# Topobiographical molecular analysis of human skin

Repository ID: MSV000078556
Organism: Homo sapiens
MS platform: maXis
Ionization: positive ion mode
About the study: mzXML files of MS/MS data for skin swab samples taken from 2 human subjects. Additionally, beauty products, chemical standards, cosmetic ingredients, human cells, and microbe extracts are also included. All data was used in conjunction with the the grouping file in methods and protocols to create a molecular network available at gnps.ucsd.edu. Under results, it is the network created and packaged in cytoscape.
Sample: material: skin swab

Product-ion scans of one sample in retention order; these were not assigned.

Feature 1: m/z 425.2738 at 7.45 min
112.0802 15
141.1129 14
147.1200 18
149.0629 15
149.1333 16
171.1104 14
191.1750 14
250.9341 14
279.2329 15
285.1395 16
349.7186 20
365.1283 14
407.3109 16
423.1970 100

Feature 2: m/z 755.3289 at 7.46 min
151.0428 8
165.0871 7
221.1459 8
255.8171 9
275.1963 8
284.1533 7
337.1004 11
345.1420 7
365.1341 100
366.1373 40
367.1410 11
429.2459 11
582.2874 8
752.3333 7

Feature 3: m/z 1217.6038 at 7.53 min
201.1112 7
252.1671 3
495.2560 3
545.2319 3
609.7731 3
695.3591 3
841.4248 4
999.4722 4
1144.4886 3
1212.6447 5
1213.6442 7
1214.6501 3
1215.6610 5
1217.6060 100

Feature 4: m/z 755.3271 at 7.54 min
177.1134 6
183.1434 6
218.0789 6
225.1315 6
251.0410 6
283.2595 8
295.2216 6
333.1806 7
365.1332 100
366.1389 39
367.1512 9
471.3004 7
751.5029 6
752.4318 8

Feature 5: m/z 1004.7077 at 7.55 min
173.0932 8
221.1371 9
259.8684 9
309.2787 58
310.2828 11
341.2159 9
364.2668 9
451.3633 8
603.3096 8
643.6648 8
647.3522 8
880.3887 9
1002.6313 14
1004.7113 100

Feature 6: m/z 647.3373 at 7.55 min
155.0866 7
239.0813 10
249.1358 7
265.0994 7
304.9403 7
307.1502 9
315.1200 10
315.1765 7
337.1016 100
383.7358 8
403.2484 7
527.3950 10
567.3906 14
647.3430 76

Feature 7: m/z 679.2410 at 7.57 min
337.1032 59
338.1092 17
365.1332 100
365.2522 5
366.1362 29
367.1383 5
677.4598 6

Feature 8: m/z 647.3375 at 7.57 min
99.0794 9
133.0229 9
209.9643 9
211.1298 9
229.0744 9
239.0826 9
337.1032 100
338.1024 16
401.2229 9
483.3712 10
527.3839 29
544.3864 10
645.4044 9
647.3401 70

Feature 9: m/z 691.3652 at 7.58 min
116.0787 8
179.1297 8
210.1257 7
237.0781 8
283.1139 8
363.7927 8
399.2223 9
571.4178 33
572.4260 14
587.4095 9
687.5403 10
689.4850 13
689.5427 10
691.3679 100

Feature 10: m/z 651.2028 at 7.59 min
261.1098 13
337.1009 100
338.1048 40
339.1094 6

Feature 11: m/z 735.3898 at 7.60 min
121.1035 8
239.0803 9
337.0945 10
349.1649 9
349.2020 9
363.3604 8
411.3131 8
615.4463 28
616.4438 20
633.4309 11
634.4648 9
635.4554 10
718.4445 9
735.3903 100

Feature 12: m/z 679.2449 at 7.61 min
337.1043 46
338.1070 10
365.1346 100
366.1355 23

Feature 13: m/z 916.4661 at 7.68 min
105.0652 35
111.0781 15
123.0804 8
177.1457 100
178.1488 13
201.1732 16
255.2374 8
322.0305 8
377.3130 42
378.3193 13
545.4067 8
577.4814 18
599.4705 9
790.2379 12

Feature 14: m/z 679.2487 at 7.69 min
133.1292 7
153.1360 5
159.1613 4
309.3710 8
337.2096 45
338.2119 11
365.2496 100
366.2525 21
367.2569 5
607.7089 4

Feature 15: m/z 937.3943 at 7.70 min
105.0975 77
145.1933 85
157.1956 81
222.2574 73
296.3390 85
299.3078 73
365.3523 73
414.6904 81
587.7319 92
615.8021 73
661.8540 73
734.8080 73
931.1738 77
935.2215 100

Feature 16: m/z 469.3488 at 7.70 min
105.1000 50
105.1301 31
123.1233 30
124.1029 33
124.1260 30
133.1675 38
141.1114 47
157.1838 77
177.1997 100
213.2464 56
275.2522 42
427.4619 40
449.6613 37
450.6693 57

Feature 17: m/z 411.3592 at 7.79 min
105.0299 7
133.1019 5
142.0782 6
149.1308 6
157.1013 6
177.0906 7
191.1748 5
205.1939 5
209.1354 8
231.2097 5
273.1684 5
390.2046 5
396.4102 10
411.3592 100

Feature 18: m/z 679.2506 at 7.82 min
193.1205 4
337.1036 43
338.1098 10
365.1340 100
366.1371 22

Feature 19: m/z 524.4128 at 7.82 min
119.0860 28
133.0848 29
232.1297 31
284.1796 31
303.1584 27
336.7136 27
340.2287 27
365.1342 32
377.3327 27
521.2161 49
521.3412 100
522.2126 28
522.3424 32
524.4114 66

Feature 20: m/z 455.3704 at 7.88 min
95.0828 5
125.0933 12
133.0849 5
141.1167 9
144.1021 5
175.0150 7
197.1201 5
239.2367 10
315.1837 5
337.1006 7
361.3295 6
419.3684 6
434.0804 7
455.3719 100

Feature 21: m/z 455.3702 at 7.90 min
95.0835 7
111.0450 6
125.0942 8
174.1359 6
180.9812 7
199.1315 7
200.1290 7
241.2197 7
333.0610 7
361.2226 7
399.0755 7
453.2664 7
453.3316 13
455.3732 100

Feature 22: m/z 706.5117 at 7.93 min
109.0988 8
123.0410 4
133.0986 4
138.1037 4
206.1645 4
365.1342 100
366.1363 24
367.1442 7
706.5145 17

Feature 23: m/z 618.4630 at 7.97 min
234.0844 20
251.0442 17
268.1867 17
294.2145 16
295.2111 16
305.7566 16
347.2059 20
425.3733 19
442.3734 18
491.3371 17
508.3563 17
508.4550 16
615.6240 17
618.4608 100

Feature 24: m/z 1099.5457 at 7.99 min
105.0311 21
137.0939 8
177.0882 100
178.0965 12
255.1542 11
377.1938 49
378.1985 20
577.3046 42
578.3071 9
601.3414 8
777.4006 24
778.4034 13
905.4455 14
978.4982 10

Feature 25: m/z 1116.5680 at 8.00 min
123.0443 19
177.0898 64
201.1098 26
255.1559 17
365.1398 14
377.1942 57
545.2282 14
546.2482 15
577.2970 14
745.3349 14
777.4028 21
799.3920 21
999.5048 22
1116.5759 100

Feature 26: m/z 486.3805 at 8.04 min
195.1176 6
215.1235 7
273.1684 6
313.2694 20
341.3076 6
445.3558 6
447.3174 6
450.3669 7
453.3399 6
454.3614 7
466.3786 8
467.3977 7
484.4689 8
486.3831 100

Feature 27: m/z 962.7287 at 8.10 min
107.9618 8
145.1014 9
173.1505 14
174.1647 10
209.0895 9
252.1576 8
307.2466 8
321.1638 8
421.2799 8
444.3790 8
485.3185 8
958.7185 8
960.5305 10
962.7302 100

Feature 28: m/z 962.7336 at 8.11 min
115.1078 7
117.0905 7
173.1501 27
183.9999 8
220.9361 7
221.1459 7
251.0569 7
263.1381 7
293.1652 8
365.1476 9
411.2970 8
433.2963 8
543.3755 8
962.7347 100

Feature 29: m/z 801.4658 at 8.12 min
135.1177 7
201.1652 8
282.1494 7
365.1339 39
366.1368 15
429.2583 8
437.3388 8
459.3225 100
460.3251 23
461.3297 12
463.2421 8
463.3419 7
799.6717 8
801.4644 9

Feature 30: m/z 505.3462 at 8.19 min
91.0539 9
113.0336 10
133.1035 8
135.1154 7
165.0896 8
173.0983 8
199.1338 8
244.1525 9
248.2391 9
252.0848 8
366.1436 11
415.2659 8
423.2039 10
505.3487 100

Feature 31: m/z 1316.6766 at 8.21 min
105.0321 26
165.0871 20
177.0894 91
178.0960 16
201.1051 20
255.1571 23
377.1964 100
378.1915 17
383.2096 38
401.2200 27
529.2729 16
578.3053 18
746.3414 18
1316.6760 86

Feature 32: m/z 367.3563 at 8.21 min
365.1342 100

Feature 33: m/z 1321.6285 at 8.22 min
130.0700 6
177.0879 8
178.1068 6
377.1949 6
378.1949 9
401.2191 6
456.2682 6
799.3934 8
944.8493 9
945.4344 7
1199.5840 7
1318.6588 6
1318.7178 6
1321.6357 100

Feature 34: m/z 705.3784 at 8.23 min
124.0797 6
173.1168 5
322.1469 7
365.1356 100
366.1327 11
367.1409 7
453.2496 7
585.4371 16
586.4322 10
604.4359 5
649.4587 6
703.4882 7
703.5669 7
705.3748 27

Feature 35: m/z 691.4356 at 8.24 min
125.0960 6
209.0756 6
227.1275 17
228.1287 6
397.2183 8
415.2286 11
483.3678 5
653.4645 10
672.4625 5
686.5108 5
688.4905 6
689.4155 6
689.4772 6
691.4374 100

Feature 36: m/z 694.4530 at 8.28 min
97.0985 15
185.1316 15
214.1680 15
249.1514 15
274.1748 15
302.2036 16
415.2340 16
509.3801 23
510.3846 26
679.4731 15
687.4409 15
691.4561 22
692.5273 21
694.4543 100

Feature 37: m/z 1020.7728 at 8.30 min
107.0876 10
115.0591 10
117.0897 9
153.0727 10
173.1218 10
176.1338 11
481.7157 11
544.3906 9
569.3346 10
694.4593 9
696.9292 10
974.1122 10
1003.7339 10
1020.7709 100

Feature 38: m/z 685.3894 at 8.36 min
100.1091 5
111.0784 6
116.0615 5
177.0899 8
233.0848 6
272.1966 6
338.1049 6
371.1021 6
377.1835 6
383.2062 8
401.2156 10
681.4625 7
683.4875 5
685.3884 100

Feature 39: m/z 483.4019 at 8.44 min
99.0432 9
113.0590 10
129.0563 7
130.0790 7
141.1123 25
142.0782 10
147.0766 8
165.1305 7
193.1193 32
211.1310 100
229.1496 8
465.3909 8
466.3860 11
483.4065 14

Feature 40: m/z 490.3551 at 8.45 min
111.0742 16
133.0911 19
141.0727 20
189.1322 16
190.0904 17
233.1127 91
234.1149 17
251.1167 18
274.1386 17
396.3235 19
451.3083 18
475.4354 17
483.9482 17
490.3531 100

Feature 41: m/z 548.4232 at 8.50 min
231.1958 14
268.2096 13
269.7183 19
277.2143 36
295.2273 33
327.7687 12
356.7885 11
539.9122 53
540.4155 48
540.9067 18
541.4083 11
542.3879 26
542.8841 19
548.4246 100

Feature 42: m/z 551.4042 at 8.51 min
117.0872 32
173.1512 22
214.1536 29
277.2151 28
295.2275 58
301.2184 22
539.9097 28
540.4111 55
540.9150 22
542.3831 54
542.8957 23
548.4241 69
548.9206 82
551.4053 100

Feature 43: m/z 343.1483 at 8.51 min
99.1190 7
105.0320 26
106.0262 6
123.0410 6
143.0847 5
163.0731 100
164.0783 19
165.0820 5
223.1313 5
249.1421 7
301.0850 6
309.2047 11
319.0746 5
327.0806 7

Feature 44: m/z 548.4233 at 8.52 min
115.1108 13
173.1532 38
231.1952 16
241.1980 13
269.7179 15
277.2167 14
295.2233 30
327.7577 16
533.4581 17
539.9111 73
540.4120 39
540.9099 26
542.3932 30
548.4226 100

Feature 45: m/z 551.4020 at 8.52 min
239.2354 34
277.2159 38
278.2188 64
295.2271 64
539.9099 80
540.9129 38
542.3836 38
542.8901 38
543.3931 35
548.4283 93
548.9244 94
549.3801 28
549.4250 63
551.4003 100

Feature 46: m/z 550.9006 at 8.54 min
115.1118 32
173.1502 31
231.1963 24
269.7204 16
539.9116 58
540.4116 41
540.9165 22
541.4066 14
542.4031 45
542.8901 22
543.3909 21
548.4247 87
548.9232 65
550.9033 100

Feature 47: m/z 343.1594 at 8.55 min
105.0332 41
106.0364 10
116.1086 5
155.1089 6
163.0739 100
164.0786 10
191.0580 6
215.1294 5
240.2355 5
256.2021 5
264.1744 7
327.0757 6
328.0760 5
341.2733 8

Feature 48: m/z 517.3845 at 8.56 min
119.0839 9
177.0888 32
205.1154 9
233.1134 14
234.1181 8
261.1470 13
337.1042 8
365.1358 17
377.1882 12
479.3306 8
481.3844 10
503.2638 8
515.3722 25
517.3850 100

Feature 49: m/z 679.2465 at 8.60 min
165.0947 5
257.1066 5
311.2216 4
335.2448 4
337.1026 52
338.1075 9
362.0843 4
365.1330 100
366.1374 28
367.1385 7
571.3527 5
584.8760 4
662.6165 4
677.4843 5

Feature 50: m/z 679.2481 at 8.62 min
301.2231 4
320.2477 4
337.1012 56
338.1062 12
365.1342 100
366.1391 31
367.1340 11
675.4786 4
676.5304 5
677.4637 9

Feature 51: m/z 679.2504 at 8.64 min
119.0838 5
122.9660 5
165.0692 6
309.2746 5
337.1036 49
338.1035 20
339.1037 6
365.1334 100
366.1382 30
367.1398 6
425.2444 5
425.2762 5
675.4627 6
677.4595 10

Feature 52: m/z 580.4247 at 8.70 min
115.1115 24
232.1940 14
289.2359 16
298.7434 14
299.2436 14
568.9299 34
569.4333 39
571.4133 24
571.9091 19
572.4197 16
577.4436 97
577.9451 55
578.4438 26
580.4258 100

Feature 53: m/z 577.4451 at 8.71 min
115.1108 8
173.1505 14
175.1307 4
231.1929 8
269.7214 5
298.7367 5
327.7574 4
568.9318 51
569.4322 22
569.9346 16
571.4084 14
571.9106 13
575.4192 5
577.4474 100

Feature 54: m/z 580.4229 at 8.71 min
117.0893 11
173.1514 13
174.1531 12
214.1544 11
231.1913 22
568.9341 30
569.4360 23
569.9360 11
571.4101 14
571.9139 21
577.4457 49
577.9478 67
578.4495 48
580.4256 100

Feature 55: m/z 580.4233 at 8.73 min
115.1113 13
117.0905 10
173.1524 34
231.1936 17
233.1739 9
568.9323 37
569.4334 45
569.9349 15
571.4072 21
571.9113 12
577.4487 61
577.9478 73
578.4501 39
580.4259 100

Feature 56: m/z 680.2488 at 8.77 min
337.1020 65
338.1069 17
365.1340 100
366.1383 14
367.1333 5
678.4566 5

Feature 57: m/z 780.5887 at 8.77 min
115.1071 16
117.0904 18
176.9887 12
231.1927 13
233.1673 19
321.2421 12
338.1066 11
365.1319 12
366.1369 18
661.4348 12
777.5261 12
777.6179 18
778.5696 21
780.5931 100

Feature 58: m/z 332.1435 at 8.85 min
105.0325 18
149.0579 100
150.0632 13
272.8761 4

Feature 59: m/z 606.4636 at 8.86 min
115.1111 14
173.1512 31
233.1723 14
255.2300 12
267.1540 17
270.1929 12
365.1394 50
366.1405 30
423.3644 24
597.9611 19
598.9567 15
600.4302 15
601.4294 12
606.4697 100

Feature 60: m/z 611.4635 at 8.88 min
109.1001 5
119.0849 4
149.1294 4
173.1516 7
214.1541 6
285.2219 5
295.2249 9
423.3597 100
424.3641 30
593.4320 4
608.9430 5
609.4510 5
